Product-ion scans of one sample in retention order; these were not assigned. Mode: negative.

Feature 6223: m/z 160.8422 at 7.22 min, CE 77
No., mz, RA [%]
1, 160.843, 100
2, 138.929, 18
3, 94.254, 17
4, 87.526, 15

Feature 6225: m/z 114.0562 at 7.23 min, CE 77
No., mz, RA [%]
1, 114.056, 100
2, 68.051, 1

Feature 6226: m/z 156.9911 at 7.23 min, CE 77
No., mz, RA [%]
1, 59.014, 100
2, 49.839, 5
3, 65.636, 5
4, 80.162, 5
5, 147.236, 5
6, 50.829, 4
7, 52.862, 4
8, 111.124, 4
9, 107.260, 4
10, 152.426, 4
11, 77.320, 4
12, 52.849, 4

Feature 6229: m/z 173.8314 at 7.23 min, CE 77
No., mz, RA [%]
1, 173.832, 100
2, 89.238, 27
3, 51.243, 23
4, 43.551, 23
5, 85.281, 22
6, 81.003, 22

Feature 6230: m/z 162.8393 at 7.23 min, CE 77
No., mz, RA [%]
1, 162.839, 100
2, 61.988, 15
3, 65.219, 10
4, 56.424, 9
5, 95.162, 9
6, 95.014, 9

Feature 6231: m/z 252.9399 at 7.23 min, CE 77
No., mz, RA [%]
1, 119.073, 100
2, 209.156, 48
3, 159.823, 29
4, 96.964, 27
5, 51.922, 25
6, 95.027, 23

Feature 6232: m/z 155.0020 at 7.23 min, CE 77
No., mz, RA [%]
1, 64.192, 100
2, 118.869, 94
3, 136.979, 90
4, 84.392, 84
5, 93.698, 80
6, 42.247, 79

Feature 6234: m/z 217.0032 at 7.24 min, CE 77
No., mz, RA [%]
1, 59.014, 100
2, 174.993, 33
3, 217.003, 13
4, 119.073, 4

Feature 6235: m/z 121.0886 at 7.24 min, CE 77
No., mz, RA [%]
1, 121.089, 100
2, 43.532, 1
3, 64.519, 1
4, 66.917, 1
5, 57.177, 1
6, 111.362, 1
7, 103.213, 1

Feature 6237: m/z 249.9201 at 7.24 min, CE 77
No., mz, RA [%]
1, 114.056, 100
2, 213.943, 45
3, 249.918, 24
4, 165.776, 19
5, 50.676, 19
6, 99.507, 18

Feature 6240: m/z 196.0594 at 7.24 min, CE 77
No., mz, RA [%]
1, 61.988, 100
2, 114.056, 47
3, 160.842, 27

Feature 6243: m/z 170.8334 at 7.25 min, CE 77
No., mz, RA [%]
1, 170.834, 100
2, 127.077, 5
3, 121.959, 1

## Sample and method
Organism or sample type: Escherichia coli
Mass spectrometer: Thermo Orbitrap Exploris 240
Dose: 4x MIC
Time: 4 h
Material: bacterial cell pellet
Strain: clinical isolate
Project: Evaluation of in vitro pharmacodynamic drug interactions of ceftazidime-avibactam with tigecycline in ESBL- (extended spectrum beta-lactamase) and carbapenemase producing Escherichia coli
